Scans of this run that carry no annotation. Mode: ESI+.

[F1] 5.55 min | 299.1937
weak, below 15% at m/z 297.1776, 291.6883, 287.1636, 284.1768, 283.1733, 280.2394, 270.1437, 268.1457, 267.1860, 253.2535, 252.1728, 247.1195, 243.1410, 239.1803, 237.1681, 223.1714, 210.0925, 163.1516, 161.1315, 143.9312, 135.1100, 132.1138, 131.0898, 125.0733, 124.0684, 111.1210, 111.0713, 109.1022, 97.0613, 81.0676, 81.0321, 79.0508.
strong, above 15% of base peak at m/z 299.1942, 156.0778, 147.0728, 95.0843.

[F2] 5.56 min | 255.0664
weak, below 15% at m/z 251.1004, 239.1501, 237.1833, 235.1516, 231.0948, 229.0201, 226.8051, 225.2828, 224.1270, 219.2098, 203.1039, 192.1441, 156.0749, 153.0216, 152.0639, 147.0403, 139.0834, 135.1181, 133.1027, 125.0988, 123.1110, 111.9802, 83.0837.
strong, above 15% of base peak at m/z 255.0668, 209.9944.

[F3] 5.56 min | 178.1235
weak, below 15% at m/z 167.0240, 162.0241, 158.1105, 143.9824, 131.0006.
strong, above 15% of base peak at m/z 178.1258, 119.0488.

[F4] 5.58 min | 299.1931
weak, below 15% at m/z 297.2002, 290.1757, 288.1332, 283.1673, 281.1833, 268.1205, 265.1676, 261.1770, 259.1248, 255.1191, 238.1514, 238.0381, 237.0735, 214.1071, 183.1707, 179.1029, 171.0408, 167.1430, 163.0057, 155.1389, 151.1482, 151.1137, 147.1115, 144.0871, 127.0756, 124.0693, 119.0491, 83.0842.
strong, above 15% of base peak at m/z 299.1973, 293.1801, 275.1252, 234.1324, 185.1304, 135.0748, 110.0635, 93.0694.

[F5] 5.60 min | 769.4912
weak, below 15% at m/z 429.2659, 409.3011, 391.2830, 372.2599, 359.1849, 356.2707, 353.2500, 299.2031, 281.2428, 280.2376, 261.1857, 259.1719, 255.2067, 247.1796, 246.1565, 245.1570, 231.1792, 223.1683, 213.1660, 195.1372, 187.1512, 184.1143, 178.1267, 173.1330, 171.1137, 163.1507, 161.1346, 159.1152, 137.1308, 119.0835, 105.0492.
strong, above 15% of base peak at m/z 374.2771, 373.2752, 371.2596, 355.2656, 279.2337.

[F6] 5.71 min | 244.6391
weak, below 15% at m/z 239.0887, 237.1160, 234.1326, 227.1433, 216.1219, 197.1079, 197.0869, 196.1018, 191.1002, 188.0999, 187.0900, 182.1065, 181.0752, 176.0831, 174.0889, 170.0803, 169.0964, 169.0692, 165.8957, 162.0806, 158.0685, 145.1006, 135.1201, 111.1021, 91.0508, 81.0682.
strong, above 15% of base peak at m/z 242.1360, 233.1320, 224.1260, 215.1213, 206.1168.

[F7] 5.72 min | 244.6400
weak, below 15% at m/z 243.1394, 239.1799, 237.8167, 235.1347, 233.0745, 229.1254, 227.1803, 224.1644, 221.0938, 217.7726, 217.1180, 215.1175, 210.1084, 209.0877, 206.1136, 203.1041, 200.1587, 185.1340, 185.0475, 184.0919, 183.0887, 180.0607, 177.0845, 176.0784, 170.0739, 166.0139, 143.0642, 120.0862.
strong, above 15% of base peak at m/z 242.1373, 233.1316, 224.1267.

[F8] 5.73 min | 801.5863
weak, below 15% at m/z 799.5681, 393.2121, 392.2896, 391.2817, 391.2001, 374.2776, 357.2738, 337.2591, 273.1866, 247.1712, 245.1553, 214.1679, 213.1654, 199.1475, 159.1178, 147.1169.
strong, above 15% of base peak at m/z 373.2754, 356.2683, 355.2645.

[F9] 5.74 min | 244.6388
weak, below 15% at m/z 239.1092, 237.0841, 235.1124, 206.1147, 202.9735, 201.1678, 197.1038, 191.1125, 190.0925, 186.0610, 181.0425, 179.0372, 173.1304, 173.0749, 169.0675, 163.0797, 156.0614, 151.0297, 133.0419, 129.0645, 128.0619, 119.0894.
strong, above 15% of base peak at m/z 242.1358, 233.1319, 224.1267, 215.1243, 203.1065.

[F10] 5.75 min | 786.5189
weak, below 15% at m/z 786.5225, 769.4927, 431.2820, 431.2356, 427.3305, 393.2877, 392.2863, 391.2914, 383.1857, 379.2397, 378.2298, 377.2271, 375.2887, 375.2181, 365.2715, 359.2820, 358.2813, 357.2385, 351.1931, 301.2141, 257.1453, 247.1718, 213.1689, 183.1159, 179.1445, 173.1315, 145.0996, 123.1133, 115.0765.
strong, above 15% of base peak at m/z 426.3235, 374.2816, 373.2746, 357.2792, 356.2678, 355.2642, 279.2332.

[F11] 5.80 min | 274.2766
weak, below 15% at m/z 271.1624, 269.0447, 263.1528, 261.0992, 258.1853, 255.2419, 255.1928, 253.1319, 249.0368, 245.1067, 231.1170, 229.1779, 227.1065, 213.1649, 213.1267, 211.1327, 203.1403, 203.0644, 201.0814, 197.1364, 189.1644, 185.0949, 182.1131, 163.8250, 163.1094, 162.9776, 159.1124, 154.0564, 137.0604, 131.0868, 109.0600, 105.0681, 93.0458, 84.0759.
strong, above 15% of base peak at m/z 274.2762, 256.2636.

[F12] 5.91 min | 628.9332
weak, below 15% at m/z 627.2872, 626.3500, 608.4335, 599.4161, 591.4099, 564.3923, 563.4016, 517.7982, 472.2686, 432.2445, 395.2154, 373.2715, 372.8499, 359.2798, 359.2332, 295.2108, 247.1749, 213.1268, 188.1539, 187.1591, 180.1042, 173.1347, 161.1024, 149.1364, 135.1180, 120.0793, 109.1073, 81.0693.
strong, above 15% of base peak at m/z 450.2621, 449.2597, 431.2453, 413.2363, 358.2824, 357.2794, 161.1356, 133.1024.

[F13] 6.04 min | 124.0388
weak, below 15% at m/z 84.9575.
strong, above 15% of base peak at m/z 124.0386.

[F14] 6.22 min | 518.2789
weak, below 15% at m/z 516.3057, 515.3572, 515.2669, 513.2714, 502.3627, 499.3161, 499.2741, 497.2746, 496.2615, 477.2554, 468.2751, 465.2509, 450.2537, 447.2427, 445.3235, 432.2570, 396.2301, 395.2249, 371.2523, 370.2430, 297.1920, 274.1468, 267.0925, 247.0766, 166.0884, 161.1293, 159.1188, 147.1158, 135.0796, 99.0541.
strong, above 15% of base peak at m/z 495.2651, 467.2726, 449.2605, 431.2489, 414.2392, 413.2371.

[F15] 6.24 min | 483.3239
weak, below 15% at m/z 467.3254, 437.2601, 419.2586, 374.2828, 356.2676, 319.3051, 302.1825, 282.2945, 219.2096, 209.1622, 205.0955, 189.1261, 171.1127, 159.1183, 149.0943, 123.1150, 109.1004, 95.0838.
strong, above 15% of base peak at m/z 483.3168, 481.3702, 481.2816, 480.3563, 480.3086, 466.2996, 318.2991, 313.2707, 289.1562, 280.2361, 279.2354, 195.1422, 173.1315, 162.1160, 137.1365, 107.0828, 90.0535, 81.0680.

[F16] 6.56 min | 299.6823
weak, below 15% at m/z 293.2591, 291.1432, 286.1655, 282.2018, 279.0681, 277.1797, 269.1629, 264.9313, 264.1111, 257.1575, 237.1165, 225.1168, 218.1222, 217.1222, 205.1285, 196.1130, 191.1040, 183.1099, 172.0810, 169.1660, 169.0935, 148.0638, 95.0835, 91.0508, 81.0656.
strong, above 15% of base peak at m/z 280.2679, 268.1616, 265.1657, 256.1519, 247.1447, 238.1415, 229.1378, 224.1281, 215.1250, 206.1144, 159.1183.

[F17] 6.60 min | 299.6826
weak, below 15% at m/z 270.1705, 268.9276, 259.1576, 249.1326, 233.1997, 233.1433, 229.1372, 224.0913, 220.1224, 215.1206, 212.1003, 211.1258, 210.1045, 185.1292, 171.0314, 150.0643, 131.0734, 123.1156, 109.1013, 97.1032.
strong, above 15% of base peak at m/z 282.2775, 280.2639, 277.1645, 268.2750, 268.1674, 266.1602, 265.1564, 256.1545, 247.1472, 238.1473, 224.1258, 206.1230, 147.0655.

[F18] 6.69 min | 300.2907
weak, below 15% at m/z 298.1901, 291.1522, 286.0013, 280.6937, 280.1924, 278.1652, 277.1602, 271.2812, 271.1450, 265.2582, 265.1526, 264.2178, 263.1380, 262.1447, 259.1564, 256.0005, 253.1396, 252.1402, 247.1403, 242.2511, 241.2825, 239.2652, 225.1535, 224.1864, 214.9418, 184.0700, 180.9591, 147.1217, 145.1013, 136.1217, 130.0679, 101.0582, 99.0767, 82.0621.
strong, above 15% of base peak at m/z 300.2921, 282.2782.

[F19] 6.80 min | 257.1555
weak, below 15% at m/z 253.1158, 244.1413, 236.2029, 227.8745, 225.0767, 221.0853, 221.0509, 220.1061, 216.1252, 215.1756, 212.1308, 207.1162, 204.1106, 177.0858, 171.0901, 150.0661, 149.1349, 146.1117, 143.0580, 134.0536, 119.0901, 108.0913, 93.0647.
strong, above 15% of base peak at m/z 255.1514, 246.1488, 243.1491, 237.1419, 234.1396, 233.1287, 226.1473, 225.1324, 185.0504, 170.0779, 121.1008, 81.0664.

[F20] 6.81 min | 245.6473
weak, below 15% at m/z 239.1047, 236.1475, 232.9415, 225.0939, 217.0781, 216.1345, 215.0507, 199.1396, 198.1085, 192.9940, 184.0886, 168.0614, 150.1318, 150.0562, 145.1049, 135.1157, 121.0990, 115.9652, 107.0835, 94.0734, 93.0703, 91.0517.
strong, above 15% of base peak at m/z 243.1492, 234.1395, 225.1303, 199.1165.

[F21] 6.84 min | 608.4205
weak, below 15% at m/z 599.9222, 599.4193, 468.2745, 467.2669, 450.2607, 448.2499, 447.2403, 435.2448, 432.2522, 429.2292, 421.2887, 414.2407, 412.7856, 412.2757, 411.7653, 411.2227, 402.2679, 396.2275, 395.2284, 261.1814, 247.1685, 221.1543, 215.1798, 189.1611, 163.1466, 149.1309, 145.1039, 135.1160, 121.0989, 119.0868.
strong, above 15% of base peak at m/z 608.4212, 449.2578, 431.2498, 413.2363, 358.2842, 357.2794.

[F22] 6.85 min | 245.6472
weak, below 15% at m/z 191.0977, 187.1156, 163.1155, 148.1223, 124.0854.
strong, above 15% of base peak at m/z 243.1401, 237.1483, 235.0981, 234.1370, 233.1404, 227.1263, 225.1318, 217.0982, 216.1228, 215.1202, 211.2043, 211.1424, 203.1378, 199.0658, 190.1018, 181.0991, 173.0958, 151.0718, 141.0220, 93.0702.

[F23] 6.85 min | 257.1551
weak, below 15% at m/z 255.1512, 254.0694, 253.1159, 248.1410, 243.1454, 239.1521, 235.1420, 226.1382, 225.0853, 215.1195, 207.1219, 197.1004, 193.1000, 147.1215, 130.0467, 119.0841, 109.1019, 107.0865, 93.0714, 81.0680.
strong, above 15% of base peak at m/z 246.1488, 237.1442, 234.1396, 233.1305, 225.1351, 216.1305, 177.0897, 169.0896.

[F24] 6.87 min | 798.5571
weak, below 15% at m/z 785.5933, 411.3339, 411.2192, 410.3281, 410.2686, 409.3191, 407.2661, 389.2368, 375.2946, 373.2752, 358.2823, 355.2636, 347.2552, 337.2570, 330.2481, 309.2737, 261.2225, 243.2121, 238.2565, 237.1846, 137.1319.
strong, above 15% of base peak at m/z 408.3134, 406.2636, 357.2791, 329.2459, 308.2674, 307.2644.

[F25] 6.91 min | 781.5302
weak, below 15% at m/z 767.5905, 393.2686, 390.3170, 375.2887, 373.2766, 358.2852, 357.2273, 339.2711, 309.2632, 261.2226, 261.1888, 244.2126, 243.2123, 237.1857, 229.1986, 215.1783, 201.1643, 195.1380, 187.1469, 181.1220, 179.1435, 177.1657, 175.1461, 173.1335, 167.1075, 161.1328, 151.1473, 149.1331, 135.1168, 133.1026, 95.0841.
strong, above 15% of base peak at m/z 357.2798, 308.2666, 307.2639.

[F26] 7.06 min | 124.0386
weak, below 15% at m/z 107.0850, 78.0313.
strong, above 15% of base peak at m/z 124.0381.

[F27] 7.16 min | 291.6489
weak, below 15% at m/z 284.2336, 270.1523, 259.0570, 258.0321, 213.1195, 159.0416, 155.0621, 153.0537, 81.0675.
strong, above 15% of base peak at m/z 267.0887, 255.0978, 241.1099, 240.0979, 223.0660, 216.9821, 211.0647, 193.0612, 184.0748, 184.0308, 181.0200, 180.9592, 164.9634, 152.1128, 138.9646, 125.0000, 118.9174, 115.1409, 104.1080, 86.0955.

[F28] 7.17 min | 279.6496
strong, above 15% of base peak at m/z 278.1447, 271.1448, 270.1395, 263.1779, 261.2251, 256.1724, 253.8652, 240.1004, 238.1414, 234.0048, 228.9869, 219.2261, 210.9707, 200.1616, 192.9635, 184.0737, 180.9642, 177.1137, 177.0810, 166.0595, 149.0255, 137.0989, 124.0412, 121.1060, 86.0937, 81.0684.

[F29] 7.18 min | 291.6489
strong, above 15% of base peak at m/z 283.1537, 276.1501, 273.1796, 273.1240, 264.1664, 240.1019, 238.1591, 222.1353, 216.9747, 210.9683, 198.9657, 195.9689, 195.0702, 193.0565, 185.0782, 184.0728, 181.0276, 180.9577, 175.0453, 162.9354, 149.0467, 139.0289, 136.9296, 128.0324, 124.9966, 121.0997, 118.9215, 109.0983, 104.1047, 88.0418, 81.0704.

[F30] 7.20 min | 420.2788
weak, below 15% at m/z 401.3449, 401.3091, 401.2825, 400.3293, 389.2370, 384.3058, 383.3042, 383.2608, 377.3210, 353.6911, 331.2149, 312.2597, 289.1890, 286.2475, 221.1591, 216.1888, 213.1609, 211.2064, 209.1910, 179.0374, 174.0604, 164.0716, 158.0627, 150.1300, 147.1187, 146.0692, 143.0901, 142.0812, 135.1169, 134.0275, 127.0233, 118.0849, 102.0509.
strong, above 15% of base peak at m/z 420.2786, 285.2433, 210.0794.

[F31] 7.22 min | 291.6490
strong, above 15% of base peak at m/z 271.0582, 261.1042, 256.1269, 245.1255, 240.0961, 228.9830, 217.1011, 205.0951, 203.0657, 198.9737, 198.9482, 197.0564, 191.1723, 190.9628, 190.9266, 187.0281, 185.1307, 184.0706, 184.0355, 177.0552, 166.0579, 159.9606, 157.1099, 151.1142, 148.0360, 146.0009, 136.9273, 119.0864, 119.0561, 86.0951.

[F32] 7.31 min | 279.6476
weak, below 15% at m/z 246.9869, 228.9151, 219.2080, 181.1169, 158.0949, 157.1044, 135.9232, 133.0973.
strong, above 15% of base peak at m/z 273.1312, 270.7626, 255.0010, 228.9783, 210.9608, 188.9316, 184.0755, 181.0263, 175.0408, 162.9507, 158.0354, 154.9409, 136.9318, 123.1136, 118.9204, 112.9877, 104.1050, 97.0979, 83.0834.

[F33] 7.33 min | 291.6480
weak, below 15% at m/z 275.1983, 274.9825, 255.1385, 250.7243, 244.0207, 198.9673, 192.9534, 172.9596, 136.9305, 95.0842, 93.0670, 79.0530.
strong, above 15% of base peak at m/z 283.1429, 240.1019, 228.9835, 210.9672, 184.0734, 180.9593, 162.9445, 154.9431, 131.0871, 130.9985, 124.9977, 112.9909, 104.1059, 91.0532.

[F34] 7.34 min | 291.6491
weak, below 15% at m/z 255.0982, 192.1125, 158.0412.
strong, above 15% of base peak at m/z 283.1487, 273.0850, 271.1291, 256.0109, 254.9935, 240.1038, 236.9841, 228.9771, 226.0183, 219.1711, 216.9777, 210.9656, 198.9676, 184.0735, 180.9589, 174.0516, 166.0675, 162.9492, 154.9430, 137.0907, 124.9974, 119.0860, 118.9225, 112.9912, 104.1053, 95.0874, 86.0952.

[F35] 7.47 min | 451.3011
weak, below 15% at m/z 451.2995, 437.2858, 393.2395, 314.2784, 283.2856, 282.2800, 216.0662, 179.0495, 173.0183, 162.0238, 155.0110.
strong, above 15% of base peak at m/z 436.2824, 313.2766.

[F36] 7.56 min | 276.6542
weak, below 15% at m/z 184.1822, 162.9448.
strong, above 15% of base peak at m/z 270.0455, 268.1686, 268.1449, 266.1654, 240.2439, 231.2090, 231.0698, 224.1019, 222.1147, 215.1866, 213.1116, 184.0719, 173.1295, 167.0541, 161.1384, 136.9323, 123.1141, 107.0762, 97.0998, 95.0856.

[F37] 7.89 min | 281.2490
weak, below 15% at m/z 268.8819.
strong, above 15% of base peak at m/z 278.1515, 271.1293, 270.0334, 269.1431, 265.9718, 265.2492, 264.2458, 263.2390, 262.3218, 260.1131, 246.2327, 245.2234, 228.9807, 211.9724, 184.0723, 179.1447, 175.1484, 172.9535, 164.1554, 158.0402, 149.0353, 136.9324, 118.9202, 111.1165, 106.0527, 97.1026, 95.0870, 83.0842, 83.0677.

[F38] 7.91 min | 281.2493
strong, above 15% of base peak at m/z 271.1259, 268.1520, 264.2397, 263.2389, 248.9890, 245.2262, 234.1111, 221.2247, 211.1732, 207.1852, 200.1754, 198.9635, 184.0758, 181.1591, 180.9579, 179.1502, 176.0015, 175.1484, 172.9508, 167.1730, 165.1301, 161.1297, 157.1217, 154.9429, 139.1479, 136.9365, 133.1018, 132.0134, 121.0990, 111.1164, 97.1015, 96.0519, 95.0851, 85.0631, 81.0668, 79.0528.

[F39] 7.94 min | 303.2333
weak, below 15% at m/z 298.1716, 297.1446, 291.1592, 290.1645, 290.1295, 281.1647, 276.1207, 271.1265, 261.9623, 234.1024, 233.1573, 218.9423, 201.1322, 193.0369, 192.0983, 189.1570, 187.1108, 184.0786, 180.9587, 173.0954, 169.1010, 157.1004, 154.9418, 149.1451, 147.1205, 136.9298, 133.1056, 117.0619, 113.0540, 107.0909, 93.0632, 91.0510, 83.0825.
strong, above 15% of base peak at m/z 303.2312, 285.2178, 283.2457.

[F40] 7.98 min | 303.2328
weak, below 15% at m/z 283.0017, 280.1737, 258.7881, 252.0479, 249.1409, 231.1753, 228.9813, 219.1465, 210.9769, 184.0712, 181.0261, 174.0982, 173.1328, 165.0910, 157.1015, 152.0103, 149.1270, 145.1015, 141.0744, 121.0996, 107.0856, 95.0838, 77.0369.
strong, above 15% of base peak at m/z 303.2325, 290.1594, 283.2626, 283.1727, 274.1702, 201.1693, 188.9245, 175.1429, 170.9153, 137.1344, 135.0830, 131.0863, 117.0733.

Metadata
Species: Mus musculus
Mass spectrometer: maXis
Genotype: Iga knockout
Material: feces
Method: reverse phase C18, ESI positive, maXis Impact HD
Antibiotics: none
Strain: C57Bl/6
Extract: ethanol-water (9:1)
Treatment: high-fat diet
Health: obese no IgA
Time: 11 months
Study: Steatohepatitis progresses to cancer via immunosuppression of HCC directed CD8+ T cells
